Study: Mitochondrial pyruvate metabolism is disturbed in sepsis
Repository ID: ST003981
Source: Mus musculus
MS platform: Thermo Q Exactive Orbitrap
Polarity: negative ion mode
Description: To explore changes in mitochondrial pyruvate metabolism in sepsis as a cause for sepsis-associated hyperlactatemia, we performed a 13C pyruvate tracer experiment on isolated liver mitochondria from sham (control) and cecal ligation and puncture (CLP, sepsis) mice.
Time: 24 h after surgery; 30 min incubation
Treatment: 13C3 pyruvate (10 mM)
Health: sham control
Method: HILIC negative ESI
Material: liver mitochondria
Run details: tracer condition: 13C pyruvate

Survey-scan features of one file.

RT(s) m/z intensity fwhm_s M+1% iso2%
895 163.034 4.6e6 17 - -
897 116.928 1.3e7 9 - -
897 130.944 7.8e6 10 - -
897 200.129 1.8e6 80 - -
897 97.029 1.8e6 29 - -
897 71.014 7.8e5 121 - -
897 181.049 6.4e5 2 - -
899 224.056 2.0e6 32 10 -
899 275.016 1.2e6 18 - -
900 155.071 1.4e7 10 - -
900 103.040 6.4e6 34 - -
900 184.985 6.6e5 19 - -
900 99.006 5.3e5 134 - -
900 161.045 5.4e6 88 - -
902 111.081 8.4e6 46 8 -
903 147.030 1.5e6 9 - -
904 156.074 1.2e6 49 - -
904 116.928 1.4e7 5 - -
906 116.928 1.5e7 3 - -
906 175.097 1.1e7 12 9 -
906 145.087 1.1e7 42 8 -
907 130.944 8.5e6 10 - -
907 155.002 6.4e6 34 - -
907 205.035 1.6e6 27 - -
907 164.092 9.9e5 20 - -
907 402.993 6.2e5 20 - -
909 116.928 1.4e7 3 - -
909 175.097 1.0e7 13 - -
909 94.030 2.6e6 832 - -
911 223.019 9.1e5 144 - -
911 147.020 7.8e5 593 - -
911 177.040 1.2e6 73 - -
912 159.066 1.8e6 68 - -
914 185.009 1.0e6 19 - -
914 379.069 5.6e5 20 - -
915 116.928 1.5e7 4 - -
915 186.973 7.4e5 137 - -
915 208.134 2.6e6 105 - -
915 300.180 1.0e6 67 - -
916 359.082 1.1e6 20 14 -
916 240.160 7.7e5 61 - -
916 185.081 7.5e5 185 - -
917 244.154 5.9e5 128 - -
918 286.237 6.0e5 56 - -
918 592.319 5.0e5 23 - -
920 147.030 1.7e6 7 - -
920 186.113 1.7e6 97 - -
920 140.035 6.6e5 33 - -
921 170.118 2.5e6 128 - -
921 143.035 5.4e6 6 - -
923 155.071 6.2e6 20 - -
923 175.097 4.9e6 15 - -
923 200.092 3.1e6 40 10 -
923 243.134 5.8e5 20 - -
923 302.159 5.6e5 71 - -
923 155.002 6.3e6 154 - -
923 103.040 5.7e6 144 - -
923 165.019 4.7e5 29 - -
928 116.928 1.5e7 2 - -
928 228.123 2.3e6 36 13 -
928 127.076 1.8e6 121 - -
928 136.077 7.0e5 124 - -
929 125.061 2.8e6 38 - -
930 254.059 1.0e6 25 - -
933 147.030 1.5e6 2 - -
933 219.050 6.6e5 56 - -
934 130.944 1.1e7 31 - -
934 272.113 1.6e6 37 - -
934 664.116 9.4e5 25 - -
934 141.017 1.5e7 5 - -
934 280.157 1.8e6 31 - -
936 572.080 9.7e5 24 21 -
936 99.045 1.9e6 34 6 -
938 143.035 8.0e6 20 - -
942 144.038 5.0e5 32 - -
945 130.944 1.2e7 6 - -
945 121.029 4.4e6 57 - -
945 226.071 2.1e6 33 - -
951 263.139 1.1e6 26 14 -
951 147.030 1.1e6 3 - -
951 161.009 4.6e5 27 - -
951 130.944 1.1e7 8 - -
951 173.009 4.0e6 24 6 8
955 305.043 1.1e6 28 - -
955 155.071 5.5e6 17 - -
955 99.081 8.7e5 54 - -
957 130.944 1.2e7 7 - -
957 141.017 1.2e7 10 - -
957 426.020 3.3e6 23 11 -
958 147.030 1.4e6 7 - -
961 101.061 9.8e5 62 - -
963 172.098 7.2e6 15 - -
963 154.087 1.9e6 103 11 -
963 100.933 7.4e6 12 - -
963 147.030 1.3e6 6 - -
964 742.066 9.7e5 17 24 -
966 157.087 9.1e6 7 - -
966 159.102 6.5e6 12 - -
968 130.944 1.1e7 3 - -
968 141.017 1.1e7 17 - -
968 100.933 7.5e6 4 - -
968 172.098 6.7e6 3 - -
968 155.071 6.1e6 9 - -
968 147.030 1.4e6 7 - -
969 131.071 1.9e6 55 - -
972 298.068 2.5e6 20 - -
973 157.087 1.2e7 9 - -
973 172.098 7.1e6 7 - -
973 147.030 1.3e6 12 - -
974 130.944 1.2e7 9 - -
974 100.933 7.7e6 14 - -
975 155.071 1.4e7 7 - -
976 130.944 1.1e7 3 2 -
977 172.098 7.4e6 10 - -
979 156.074 1.6e6 41 6 -
979 173.101 6.8e5 42 - -
981 157.087 1.2e7 6 - -
985 157.087 1.5e7 3 - -
986 147.030 1.1e6 4 - -
986 175.061 1.1e7 27 7 -
986 100.933 7.6e6 20 - -
987 270.133 2.8e6 59 - -
988 300.107 4.6e5 37 - -
989 130.944 1.1e7 7 - -
989 193.026 1.2e6 3 - -
990 289.183 4.6e5 91 - -
993 369.274 4.7e5 35 - -
993 116.928 1.5e7 2 - -
993 195.033 4.8e6 4 - -
994 147.030 1.3e6 8 - -
994 174.104 5.4e5 23 - -
994 159.030 1.1e7 5 - -
994 197.039 6.8e6 5 - -
994 198.113 1.6e6 74 11 -
995 90.019 8.9e6 275 - -
995 111.081 5.6e6 44 7 -
995 111.009 1.6e6 43 - -
995 151.040 6.7e5 561 - -
995 239.089 5.1e5 23 - -
995 193.026 5.7e6 21 - -
997 197.039 6.3e6 7 - -
997 195.033 5.9e6 8 - -
997 194.029 3.0e6 21 - -
997 191.019 1.4e7 31 10 -
997 196.036 5.3e6 8 - -
998 160.033 7.0e5 34 - -
1001 224.128 2.8e6 48 - -
1001 130.944 1.1e7 7 - -
1001 159.030 1.0e7 7 - -
1001 147.030 1.2e6 5 - -
1005 241.105 5.8e5 43 - -
1005 160.106 3.5e6 42 - -
1005 147.030 1.1e6 2 - -
1006 125.024 9.1e5 81 - -
1011 157.087 1.3e7 15 - -
1011 130.944 1.1e7 5 - -
1011 195.033 3.0e6 10 - -
1011 159.030 1.0e7 17 - -
1011 258.133 1.9e6 47 - -
1011 97.029 1.2e6 42 - -
1018 130.944 1.2e7 10 - -
1020 129.056 8.2e6 21 - -
1026 129.056 1.1e7 8 - -
1027 116.928 1.4e7 3 - -
1027 157.087 9.8e6 17 - -
1027 159.030 5.0e6 15 - -
1029 284.113 7.1e5 45 17 -
1029 305.043 2.0e6 30 11 -
1030 147.030 1.0e6 3 - -
1033 129.056 1.1e7 19 - -
1034 226.069 6.0e5 41 - -
1035 144.066 5.9e6 43 6 -
1038 130.944 1.2e7 8 - -
1038 147.030 1.3e6 15 - -
1043 130.944 1.2e7 8 - -
1044 159.066 1.4e6 66 - -
1045 170.082 7.2e6 30 8 -
1047 286.128 1.2e6 41 16 -
1048 141.017 1.2e7 7 - -
1049 130.944 1.2e7 3 - -
1049 147.030 1.2e6 15 - -
1050 141.017 1.1e7 3 - -
1050 145.087 9.5e6 40 - -
1050 170.082 7.2e6 23 - -
1051 165.019 1.3e6 28 - -
1054 146.090 7.7e5 44 - -
1056 282.097 6.6e5 38 - -
1061 176.101 4.9e5 54 - -
1062 187.097 4.0e6 88 - -
1063 129.056 1.3e7 8 7 -
1063 175.097 6.0e6 51 - -
1063 167.035 1.1e6 30 - -
1063 147.030 1.1e6 3 - -
1065 143.108 3.0e6 48 - -
1065 141.017 1.3e7 8 - -
1065 274.165 1.1e6 63 - -
1067 147.030 1.0e6 5 - -
1068 286.164 2.2e6 59 15 -
1069 129.056 1.3e7 7 - -
1069 130.944 1.2e7 6 - -
1069 103.040 5.0e6 10 - -
1069 141.017 1.4e7 7 - -
1069 182.118 1.4e6 50 - -
1070 303.191 4.7e5 55 - -
1070 147.030 1.0e6 2 - -
1072 352.156 2.1e6 294 - -
1072 100.933 7.8e6 87 - -
1073 129.056 1.2e7 2 - -
1073 147.030 1.0e6 6 - -
1075 130.944 1.2e7 6 - -
1075 129.056 1.1e7 17 - -
1075 157.050 1.5e6 40 - -
1075 128.108 7.1e5 46 - -
1079 141.017 1.5e7 7 - -
1079 205.035 5.6e5 27 - -
1081 147.030 1.1e6 2 - -
1083 141.017 1.5e7 5 - -
1087 243.170 3.1e6 38 14 -
1089 130.944 1.1e7 10 - -
1089 147.030 1.1e6 6 - -
1094 130.944 1.1e7 3 - -
1094 147.030 1.0e6 2 - -
1098 141.017 1.5e7 3 - -
1101 116.928 1.4e7 3 - -
1101 147.030 1.2e6 7 - -
1105 143.071 2.6e6 56 8 -
1105 137.024 1.2e6 41 - -
1106 147.030 1.2e6 5 - -
1107 195.150 5.5e5 44 - -
1109 228.087 4.8e5 76 - -
1109 116.928 1.5e7 5 - -
1111 147.030 1.2e6 5 - -
1112 116.928 1.5e7 9 - -
1114 426.020 9.1e5 27 - -
1115 130.944 1.2e7 10 - -
1115 100.933 7.7e6 31 - -
1118 154.051 8.6e5 40 - -
1120 147.030 1.2e6 6 - -
1120 230.139 6.9e5 87 - -
1121 231.086 5.2e5 35 - -
1123 116.928 1.5e7 6 - -
1123 130.944 1.1e7 6 1 -
1123 127.001 1.2e6 188 - -
1128 103.040 6.0e6 68 - -
1129 169.017 1.4e6 263 - -
1129 130.944 1.2e7 5 - -
1129 100.933 7.4e6 8 - -
1129 155.002 5.8e6 68 - -
1129 161.045 5.4e6 291 - -
1129 147.030 1.4e6 10 - -
1130 113.022 1.1e6 217 - -
1131 272.070 6.9e5 33 - -
1134 116.928 1.5e7 15 - -
1134 147.030 1.3e6 3 - -
1136 116.928 1.3e7 2 - -
1137 131.046 4.7e5 55 - -
1139 147.030 1.3e6 6 - -
1139 212.092 1.1e6 135 - -
1144 492.131 1.7e6 24 14 -
1144 260.149 1.2e6 65 13 -
1144 178.087 1.3e6 48 - -
1144 147.030 1.3e6 2 - -
1145 130.944 1.2e7 14 - -
1145 103.040 6.2e6 56 - -
1147 147.030 1.3e6 5 - -
1147 296.185 6.3e5 70 - -
1147 490.125 6.2e5 23 30 -
1151 147.030 1.2e6 3 - -
1154 130.944 1.2e7 4 - -
1155 130.944 1.2e7 13 - -
1157 99.081 1.2e6 39 - -
1158 147.030 1.3e6 4 - -
1158 116.928 1.5e7 12 - -
1161 157.087 9.7e6 50 - -
1161 171.066 4.8e6 29 - -
1161 147.030 1.2e6 4 - -
1164 155.002 5.7e6 143 - -
1164 163.040 1.7e6 33 - -
1164 169.062 8.9e5 29 - -
1164 285.180 5.2e5 52 - -
1165 282.133 4.7e5 42 - -
1166 239.139 1.1e6 42 - -
1166 116.928 1.4e7 2 - -
1168 240.087 5.6e5 46 - -
1170 116.928 1.4e7 4 - -
1171 141.017 1.5e7 10 - -
1173 130.944 1.2e7 6 - -
1173 116.928 1.4e7 6 - -
1178 188.101 4.7e5 32 - -
1179 130.944 1.1e7 2 - -
1181 187.097 4.8e6 34 - -
1181 686.140 1.1e6 26 26 -
1182 272.070 7.9e5 22 - -
1183 147.030 1.4e6 8 - -
1183 286.237 8.0e5 59 20 -
1183 113.097 1.3e7 19 - -
1183 151.076 6.3e5 20 - -
1184 141.017 1.5e7 12 - -
1184 135.045 1.1e7 22 9 -
1184 222.149 5.5e5 95 - -
1184 199.097 4.9e5 45 - -
1186 195.100 5.3e5 33 - -
1186 203.128 6.2e5 85 - -
1187 114.100 9.9e5 35 - -
1188 116.928 1.4e7 16 - -
1190 130.944 1.2e7 10 - -
1190 108.996 1.6e6 174 - -
1192 147.030 1.4e6 3 - -
1194 250.107 3.7e6 41 - -
1197 251.111 5.6e5 38 - -
1198 171.102 3.6e6 45 10 -
1202 116.928 1.4e7 6 - -
1202 130.944 1.2e7 16 - -
1202 147.030 1.6e6 21 - -
1203 100.077 4.7e5 30 - -
1206 141.017 1.4e7 12 - -
1206 169.087 1.4e6 103 - -
1206 147.041 1.2e6 29 - -
1208 214.108 2.6e6 53 - -
1209 116.928 1.2e7 9 - -
1209 130.944 1.2e7 6 - -
1209 125.097 8.7e5 84 - -
1209 189.076 6.0e5 44 - -
1210 154.124 9.5e5 30 - -
1210 256.227 8.3e5 38 - -
1211 621.037 4.7e5 20 - -
1217 130.944 1.2e7 6 - -
1217 147.030 1.5e6 6 - -
1218 116.928 1.2e7 2 - -
1220 130.944 1.2e7 5 - -
1220 141.017 1.4e7 8 - -
1220 116.928 1.2e7 14 - -
1220 200.129 4.3e6 30 11 -
1226 130.944 1.1e7 4 - -
1228 159.102 1.4e7 10 - -
1228 298.201 4.6e5 60 - -
1230 147.030 1.4e6 10 - -
1231 130.944 1.2e7 8 - -
1233 147.030 1.6e6 46 - -
1234 303.137 1.7e6 18 - -
1237 345.084 5.1e5 18 - -
1238 160.106 8.0e6 6 - -
1238 182.118 6.4e6 17 - -
1240 638.030 6.7e6 17 17 5
1240 784.147 4.7e6 18 31 7
1240 660.012 6.9e5 18 - -
1240 806.129 4.7e5 21 - -
1242 505.988 5.5e5 37 - -
1242 272.113 1.0e6 79 - -
1243 182.118 6.3e6 25 - -
1243 191.019 2.4e6 27 7 8
1244 318.510 1.1e6 17 26 -
1244 88.988 8.8e5 34 - -
1244 134.894 5.4e5 22 - -
1245 277.154 1.6e6 20 - -
1246 183.121 7.1e5 36 - -
1247 142.123 7.8e6 6 - -
1249 241.105 1.2e6 26 - -
1249 130.944 1.1e7 17 - -
1250 141.017 1.1e7 135 - -
1251 295.201 7.3e5 29 - -
1251 168.103 8.2e5 54 - -
1252 142.123 1.2e7 5 - -
1253 730.157 1.8e6 17 25 -
1254 184.097 3.3e6 29 - -
1255 142.123 1.3e7 2 9 -
1255 122.061 7.4e5 60 - -
1256 142.124 1.3e7 13 9 -
1256 137.084 6.1e5 25 - -
1257 279.206 3.3e6 28 18 -
1257 339.226 2.0e6 27 19 -
1259 168.066 1.2e6 70 - -
1259 159.106 5.8e5 9 - -
1259 256.118 2.0e6 134 - -
1262 130.944 1.3e7 10 1 -
1262 186.113 7.3e6 32 10 -
1262 115.076 1.5e6 38 - -
1262 144.103 8.9e5 105 - -
1262 253.118 6.0e5 24 - -
1263 185.027 4.6e6 30 9 -
1263 313.211 1.5e6 34 17 -
1263 424.153 5.1e5 16 - -
1264 253.191 6.9e5 29 - -
1266 157.087 8.1e6 28 - -
1267 302.196 7.5e5 42 - -
1267 213.168 5.3e5 31 - -
1267 744.082 1.2e6 18 - -
1267 115.919 1.0e6 2 - -
1268 652.045 8.4e5 14 16 -
1270 212.165 3.7e6 35 - -
1270 252.123 1.3e6 34 - -
1270 187.061 1.2e6 57 - -
1271 130.944 1.3e7 4 - -
1271 272.185 1.8e6 36 - -
1271 326.195 1.1e6 30 - -
1275 243.123 6.3e5 28 - -
1277 227.128 2.2e6 20 13 -
1277 116.928 1.3e7 161 - -
1277 286.237 1.9e6 30 20 -
1277 312.180 8.0e5 25 - -
